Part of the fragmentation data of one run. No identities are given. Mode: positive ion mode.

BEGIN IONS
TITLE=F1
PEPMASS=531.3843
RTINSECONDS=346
251.0312 16
307.0983 26
308.1022 3
363.1635 42
364.1692 3
419.2267 12
531.3842 100
END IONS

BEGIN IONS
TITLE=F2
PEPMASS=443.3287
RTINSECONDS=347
283.2507 5
340.3105 9
440.4003 5
443.3294 100
END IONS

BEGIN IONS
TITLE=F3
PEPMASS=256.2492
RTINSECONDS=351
71.0154 3
81.0382 4
83.0536 3
88.0451 7
102.0633 13
103.0672 4
116.0803 8
130.0974 5
256.2486 100
END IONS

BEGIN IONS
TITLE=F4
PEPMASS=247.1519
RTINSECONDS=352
98.0301 8
103.0270 9
107.0320 5
120.0551 14
124.0609 100
148.0647 19
154.0510 5
165.0935 12
END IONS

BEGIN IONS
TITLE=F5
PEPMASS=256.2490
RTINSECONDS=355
81.0372 5
88.0453 24
102.0624 15
104.9645 6
186.1652 7
256.2498 100
END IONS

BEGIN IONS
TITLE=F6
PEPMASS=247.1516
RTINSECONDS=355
98.0308 10
107.0330 10
120.0558 11
124.0610 100
125.0622 5
148.0633 32
149.0618 6
154.0519 10
165.0922 5
172.0906 9
189.0934 8
END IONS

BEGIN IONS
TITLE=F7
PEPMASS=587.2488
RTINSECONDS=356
128.9270 13
304.2529 7
323.1480 7
519.2576 100
520.2620 35
558.0246 14
END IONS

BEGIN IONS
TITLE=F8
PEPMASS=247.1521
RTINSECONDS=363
83.0295 8
98.0331 7
107.0340 7
120.0545 11
124.0615 100
125.0667 5
148.0640 20
154.0518 11
165.0918 5
END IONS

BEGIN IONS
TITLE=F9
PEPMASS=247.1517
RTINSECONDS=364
107.0336 12
120.0541 5
124.0609 100
125.0645 9
148.0633 25
153.0438 4
154.0521 4
165.0932 8
END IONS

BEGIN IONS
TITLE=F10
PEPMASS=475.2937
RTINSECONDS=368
104.9646 14
172.9591 7
186.9739 7
251.0323 100
252.0349 14
307.0997 83
308.0996 24
363.1620 74
364.1678 13
419.2418 5
END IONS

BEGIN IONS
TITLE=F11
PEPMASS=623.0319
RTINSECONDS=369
125.9667 4
267.9282 3
269.9225 6
274.9168 3
287.9373 5
289.9305 7
290.9158 5
291.9254 5
309.9421 4
311.9373 4
329.9472 5
331.9446 16
333.9385 4
351.9514 10
353.9460 4
373.9591 5
391.9697 3
393.9632 26
395.9585 5
413.9707 15
415.9669 14
416.9543 3
455.9816 21
457.9791 7
475.9890 23
477.9850 40
478.9833 4
540.0040 100
541.0085 11
558.0142 32
559.0167 3
623.0317 94
END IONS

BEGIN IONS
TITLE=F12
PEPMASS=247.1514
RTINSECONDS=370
70.0315 4
107.0314 8
120.0549 14
124.0614 100
148.0641 27
154.0525 3
165.0910 9
END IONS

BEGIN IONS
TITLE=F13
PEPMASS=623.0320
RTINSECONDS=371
125.9656 6
247.9167 4
269.9238 6
274.9192 4
287.9355 5
289.9306 9
290.9162 6
291.9263 5
309.9408 4
311.9365 4
329.9492 5
331.9442 15
333.9388 4
351.9531 10
353.9482 6
373.9559 4
391.9687 4
393.9641 25
395.9603 5
411.9746 4
413.9698 16
415.9668 13
455.9829 22
457.9812 6
475.9903 25
477.9842 40
478.9846 5
540.0034 98
541.0074 11
558.0146 33
559.0200 5
623.0322 100
END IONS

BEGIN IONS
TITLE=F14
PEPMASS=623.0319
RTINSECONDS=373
125.9650 6
269.9222 6
274.9206 5
287.9350 4
289.9308 8
290.9170 5
291.9268 7
311.9370 4
329.9473 6
331.9444 17
351.9513 11
353.9485 4
373.9561 5
391.9659 4
393.9630 26
395.9573 5
413.9704 16
415.9673 16
455.9825 22
457.9776 8
475.9898 24
477.9863 41
478.9841 5
540.0039 100
541.0059 11
558.0153 35
623.0321 100
END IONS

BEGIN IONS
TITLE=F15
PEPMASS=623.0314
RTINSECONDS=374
125.9659 5
204.9565 4
247.9165 3
267.9285 3
269.9212 6
274.9186 3
287.9353 5
289.9316 6
290.9157 6
291.9259 4
309.9400 4
329.9499 5
331.9435 15
333.9411 5
351.9514 9
352.9356 5
353.9469 5
373.9555 5
391.9670 4
393.9628 26
395.9581 6
411.9757 3
413.9716 17
415.9664 15
455.9825 18
457.9794 8
475.9896 20
477.9865 40
478.9785 4
540.0044 94
541.0065 11
558.0142 35
559.0194 3
623.0316 100
END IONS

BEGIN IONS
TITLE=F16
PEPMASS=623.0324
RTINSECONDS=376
125.9665 4
247.9188 4
269.9232 5
274.9173 4
287.9357 6
289.9302 9
290.9166 5
291.9271 4
309.9415 4
311.9351 4
329.9478 5
331.9436 15
333.9413 4
351.9514 11
352.9350 4
353.9480 5
373.9565 5
393.9643 27
395.9597 5
413.9695 18
415.9659 13
455.9815 19
457.9771 8
475.9898 25
477.9853 37
478.9785 4
540.0039 100
541.0059 10
558.0148 31
623.0307 99
END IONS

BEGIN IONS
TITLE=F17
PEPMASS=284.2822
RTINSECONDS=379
88.0450 15
93.0395 5
95.0556 8
97.0718 9
100.0451 5
102.0638 4
107.0576 4
109.0736 6
116.0858 6
121.0745 4
135.0926 4
284.2815 100
END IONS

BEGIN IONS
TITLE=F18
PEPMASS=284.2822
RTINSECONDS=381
71.0516 4
81.0380 4
83.0548 7
88.0452 10
97.0359 7
97.0703 6
102.0617 11
116.0817 4
124.0611 4
284.2827 100
END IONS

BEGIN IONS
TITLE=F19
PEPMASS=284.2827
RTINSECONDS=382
69.0353 6
88.0468 12
93.0392 6
102.0633 14
186.1657 5
282.2712 5
284.2827 100
END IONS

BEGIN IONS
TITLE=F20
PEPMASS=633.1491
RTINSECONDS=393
90.9467 3
184.8701 5
200.9344 6
214.9517 6
329.2330 4
356.0607 4
357.0565 5
359.0163 3
631.4694 3
633.1504 100
END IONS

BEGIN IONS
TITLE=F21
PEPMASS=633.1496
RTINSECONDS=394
214.9504 4
223.0476 2
266.8836 2
286.9852 3
299.0540 3
300.0500 2
329.2334 9
346.7765 2
357.0559 4
633.1513 100
END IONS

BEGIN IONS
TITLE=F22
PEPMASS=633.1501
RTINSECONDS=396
172.9602 7
184.8688 9
267.1082 5
302.0417 5
329.2322 100
330.2402 20
357.0566 7
631.4924 5
633.1492 50
END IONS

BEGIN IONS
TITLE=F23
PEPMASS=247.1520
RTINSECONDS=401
83.0305 9
103.0274 4
107.0326 22
124.0613 100
125.0441 3
125.0647 5
148.0640 42
154.0535 5
165.0936 3
189.0936 6
END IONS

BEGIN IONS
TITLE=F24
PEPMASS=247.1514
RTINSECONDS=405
83.0282 8
107.0319 11
120.0546 4
124.0611 100
125.0644 5
148.0639 23
149.0641 3
154.0510 4
165.0913 7
189.0939 2
END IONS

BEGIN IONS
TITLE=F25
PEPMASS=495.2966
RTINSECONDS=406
175.0102 3
184.8712 6
413.2581 5
441.2071 3
442.2131 2
493.2441 3
495.2955 100
END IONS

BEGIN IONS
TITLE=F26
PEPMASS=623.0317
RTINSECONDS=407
125.9650 4
204.9554 4
245.9219 4
247.9200 3
269.9221 4
287.9368 4
289.9318 8
290.9156 5
291.9257 5
311.9367 4
329.9482 4
331.9431 13
333.9388 5
349.9586 4
351.9514 8
352.9356 3
353.9506 4
371.9586 3
373.9554 5
391.9685 4
393.9639 24
411.9719 3
413.9714 16
415.9659 13
455.9829 17
457.9771 5
475.9904 23
477.9842 41
478.9840 5
540.0043 100
541.0044 10
558.0168 30
559.0142 3
623.0320 86
END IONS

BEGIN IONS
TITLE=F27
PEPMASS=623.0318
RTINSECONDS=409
184.8715 4
245.9216 4
269.9237 6
287.9331 4
289.9292 8
290.9158 6
291.9253 4
329.9488 5
331.9433 16
333.9383 4
351.9497 7
352.9385 4
353.9463 5
373.9582 4
393.9630 22
395.9587 6
413.9706 15
415.9655 16
455.9829 22
457.9787 6
475.9886 24
477.9851 40
478.9803 5
540.0040 99
541.0060 12
558.0140 26
559.0164 4
623.0317 100
END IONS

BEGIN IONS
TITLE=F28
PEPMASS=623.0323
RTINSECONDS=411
125.9659 5
269.9228 4
287.9352 6
289.9319 10
291.9287 4
329.9464 4
331.9461 10
349.9564 5
351.9521 7
353.9465 4
393.9655 21
413.9696 12
415.9658 9
455.9837 14
457.9775 8
475.9897 19
477.9865 36
478.9743 5
540.0035 87
541.0085 11
558.0151 29
623.0306 100
END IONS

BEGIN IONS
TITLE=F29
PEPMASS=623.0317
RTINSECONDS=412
125.9663 6
245.9203 4
247.9193 4
269.9245 5
287.9361 4
289.9311 10
290.9146 4
291.9234 6
292.9093 4
329.9454 6
331.9441 10
333.9398 7
351.9520 9
352.9382 4
353.9451 6
371.9611 4
373.9564 5
393.9642 25
413.9700 12
415.9658 17
455.9836 22
457.9806 8
475.9876 28
477.9851 39
540.0036 100
541.0077 12
558.0146 33
623.0308 99
END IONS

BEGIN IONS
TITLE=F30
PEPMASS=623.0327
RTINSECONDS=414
125.9663 5
247.9173 4
269.9244 6
285.9385 3
287.9339 5
289.9309 8
290.9142 4
291.9238 5
311.9384 5
329.9491 7
331.9428 14
333.9385 5
351.9506 10
353.9429 5
373.9548 7
393.9642 23
413.9697 16
414.9531 4
415.9638 13
416.9586 4
455.9835 22
457.9821 5
475.9905 21
477.9851 39
478.9872 6
540.0031 100
541.0006 10
558.0129 28
623.0316 96
END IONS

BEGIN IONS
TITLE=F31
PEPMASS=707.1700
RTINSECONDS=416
64.9448 2
184.8680 9
214.9500 4
237.0943 2
240.9496 2
252.8636 2
356.0666 3
357.0609 3
439.2010 2
495.2611 9
496.2670 2
551.3315 9
552.3335 2
607.3893 8
608.3895 3
663.4526 5
664.4559 3
705.4653 2
707.1714 100
END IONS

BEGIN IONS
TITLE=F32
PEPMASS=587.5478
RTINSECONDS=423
172.9581 1
184.8690 2
230.9218 1
519.2573 32
520.2628 8
521.2694 2
585.4367 3
585.5327 1
587.5469 100
END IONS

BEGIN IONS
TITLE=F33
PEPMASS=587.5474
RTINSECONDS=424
104.9649 1
158.9419 1
184.8696 4
519.2578 28
520.2632 9
585.4364 3
585.5356 1
587.5485 100
END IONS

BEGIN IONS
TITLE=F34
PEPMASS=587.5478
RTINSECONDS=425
104.9630 1
172.9633 1
175.0148 1
184.8689 3
214.9474 1
230.9242 1
242.8325 1
252.8640 1
266.8791 1
346.7831 1
519.2590 22
520.2612 8
529.4569 1
583.8899 1
585.4367 2
585.4943 1
585.5452 1
587.5485 100
END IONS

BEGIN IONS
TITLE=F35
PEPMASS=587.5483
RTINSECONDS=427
172.9595 1
184.8678 2
200.9321 1
240.9505 1
284.7978 1
346.7760 1
519.2608 16
520.2606 5
521.2585 1
585.4492 1
585.5287 1
587.5479 100
END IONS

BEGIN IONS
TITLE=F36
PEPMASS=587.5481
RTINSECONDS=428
104.9650 1
106.9397 1
158.9398 1
184.8701 3
186.9749 1
519.2573 14
520.2636 5
558.0064 1
585.4415 1
585.4953 1
587.5472 100
END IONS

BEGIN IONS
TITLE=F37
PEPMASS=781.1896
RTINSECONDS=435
116.1167 7
172.9582 3
184.8695 3
214.9486 2
226.9307 2
254.9650 3
346.7800 3
356.0708 4
519.2612 2
781.1902 100
END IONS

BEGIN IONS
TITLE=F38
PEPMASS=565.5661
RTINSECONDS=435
90.9462 5
104.9643 4
128.9279 5
184.8682 17
191.0076 4
214.9498 6
240.9531 5
275.1511 4
281.2822 23
282.2659 100
283.2704 21
299.2929 21
300.2965 6
309.3146 17
310.3008 100
311.3034 33
327.3266 27
328.3267 6
563.3083 4
563.3956 5
END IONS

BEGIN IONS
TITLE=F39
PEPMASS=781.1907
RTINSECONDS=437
104.9651 7
116.1166 14
172.9613 6
188.9505 5
228.9677 6
240.9519 8
356.0547 7
519.2581 7
587.5546 6
781.1879 100
END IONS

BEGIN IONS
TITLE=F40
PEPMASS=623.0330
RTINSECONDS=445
90.9469 5
125.9647 4
172.9584 4
176.9925 5
184.8701 14
254.9701 5
267.9292 5
269.9199 5
289.9251 6
291.9285 5
311.9380 6
313.1710 4
329.9514 6
331.9447 15
333.9417 8
349.9541 6
351.9524 12
352.9344 8
354.9295 4
391.9662 4
393.9624 39
411.9738 4
413.9706 16
415.9666 18
455.9865 26
457.9787 11
475.9905 16
476.9938 6
477.9850 41
485.3521 4
494.0157 4
495.9920 4
540.0048 99
541.0002 8
558.0150 35
623.0324 100
END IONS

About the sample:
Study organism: Skin microbe isolates
Acquired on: impact HD
Preparation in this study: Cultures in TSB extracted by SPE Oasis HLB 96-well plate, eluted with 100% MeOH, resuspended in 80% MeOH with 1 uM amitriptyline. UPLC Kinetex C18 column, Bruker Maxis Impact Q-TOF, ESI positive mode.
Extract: SPE HLB, 100% MeOH elution
Setting: human skin isolate
Material: culture extract of skin isolate
Medium: TSB
Project: Human Skin Microbiome Isolates
Tags: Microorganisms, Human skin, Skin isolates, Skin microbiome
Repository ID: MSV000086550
